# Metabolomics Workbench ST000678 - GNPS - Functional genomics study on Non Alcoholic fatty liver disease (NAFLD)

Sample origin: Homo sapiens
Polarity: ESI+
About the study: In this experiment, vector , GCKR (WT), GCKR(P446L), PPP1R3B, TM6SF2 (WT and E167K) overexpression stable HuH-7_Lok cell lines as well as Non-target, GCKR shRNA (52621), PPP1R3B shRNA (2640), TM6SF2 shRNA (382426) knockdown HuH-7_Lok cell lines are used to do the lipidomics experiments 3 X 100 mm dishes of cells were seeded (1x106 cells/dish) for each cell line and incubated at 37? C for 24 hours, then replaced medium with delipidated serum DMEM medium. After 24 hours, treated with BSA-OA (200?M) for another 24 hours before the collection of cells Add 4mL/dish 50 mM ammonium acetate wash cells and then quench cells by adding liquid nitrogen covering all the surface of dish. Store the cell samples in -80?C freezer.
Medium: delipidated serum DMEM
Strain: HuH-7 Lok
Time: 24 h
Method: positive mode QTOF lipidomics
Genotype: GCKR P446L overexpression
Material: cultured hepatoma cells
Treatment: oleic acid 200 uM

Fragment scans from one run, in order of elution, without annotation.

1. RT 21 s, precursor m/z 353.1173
114.036 13
115.040 7
128.052 17
138.905 9
160.042 100
161.044 51
174.057 20
176.069 48
177.073 67
189.067 5
191.909 6
217.064 6
263.120 7
275.210 7
279.071 10
309.126 46
335.107 7
336.108 99

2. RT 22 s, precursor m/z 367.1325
112.896 5
114.037 6
114.893 5
120.965 8
135.002 4
154.878 5
160.042 39
186.995 8
202.030 10
202.968 30
207.882 6
208.097 6
217.063 20
220.041 5
268.996 8
284.972 58
335.106 20
367.133 100

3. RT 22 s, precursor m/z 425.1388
96.922 7
112.895 6
114.037 4
160.042 46
166.950 3
176.070 5
202.030 6
202.967 3
217.063 16
220.042 4
260.926 25
266.103 6
284.970 7
306.916 3
308.910 4
317.091 3
335.108 13
425.138 100

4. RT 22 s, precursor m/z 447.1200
96.923 2
112.895 6
135.004 2
150.976 7
166.950 9
253.130 4
266.892 2
279.111 4
288.083 12
290.938 2
306.913 10
329.021 3
331.102 2
353.090 2
357.088 4
369.142 14
411.016 10
447.121 100

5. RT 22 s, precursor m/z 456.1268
112.895 79
114.891 42
150.978 52
176.006 57
194.007 47
201.934 32
210.001 57
210.048 69
292.064 38
314.977 39
315.983 75
322.716 42
335.097 36
339.853 38
344.008 40
358.032 39
374.016 63
396.046 100

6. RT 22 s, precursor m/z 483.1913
96.921 22
112.896 13
114.890 9
136.939 21
138.937 28
202.968 12
218.939 10
220.941 21
236.878 9
244.956 10
260.927 100
284.971 12
302.944 23
318.916 39
342.822 10
371.062 9
385.044 9
400.890 48

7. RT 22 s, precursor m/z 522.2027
112.895 100
114.893 41
135.002 32
166.951 43
178.022 51
193.992 72
276.899 48
300.016 47
300.946 33
342.027 43
357.866 33
357.979 40
358.017 35
358.044 69
369.067 39
424.755 33
439.987 55
440.089 40

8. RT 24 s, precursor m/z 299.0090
112.895 6
130.937 2
135.002 100
166.950 10
186.995 4
217.005 7
217.081 4
299.008 62

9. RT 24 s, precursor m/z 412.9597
112.896 6
114.893 10
136.938 9
150.976 75
166.950 85
202.967 5
218.943 5
232.979 10
248.955 8
249.027 5
272.823 5
284.966 4
300.945 4
314.983 100
330.955 96
331.066 5
369.065 13
412.958 58

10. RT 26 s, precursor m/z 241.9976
55.057 6
95.085 7
112.894 26
133.105 7
143.087 6
147.118 6
160.034 100
164.921 10
165.963 8
165.987 7
181.979 14
189.124 14
207.108 7
207.135 7
207.146 12
224.172 8
225.110 16
225.149 44

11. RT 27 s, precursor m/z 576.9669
150.975 15
166.949 14
284.972 7
300.955 5
314.985 39
321.095 7
321.137 8
330.957 28
349.120 6
412.956 13
478.996 8
479.124 6
494.963 22
495.127 6
495.196 8
514.954 6
517.025 5
576.964 100

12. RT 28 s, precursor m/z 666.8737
166.950 14
292.874 9
300.938 10
322.898 9
330.946 9
366.974 10
411.176 8
425.133 78
426.148 10
443.005 10
486.934 10
487.048 11
546.954 9
568.887 13
585.039 10
606.948 13
607.007 34
666.883 100
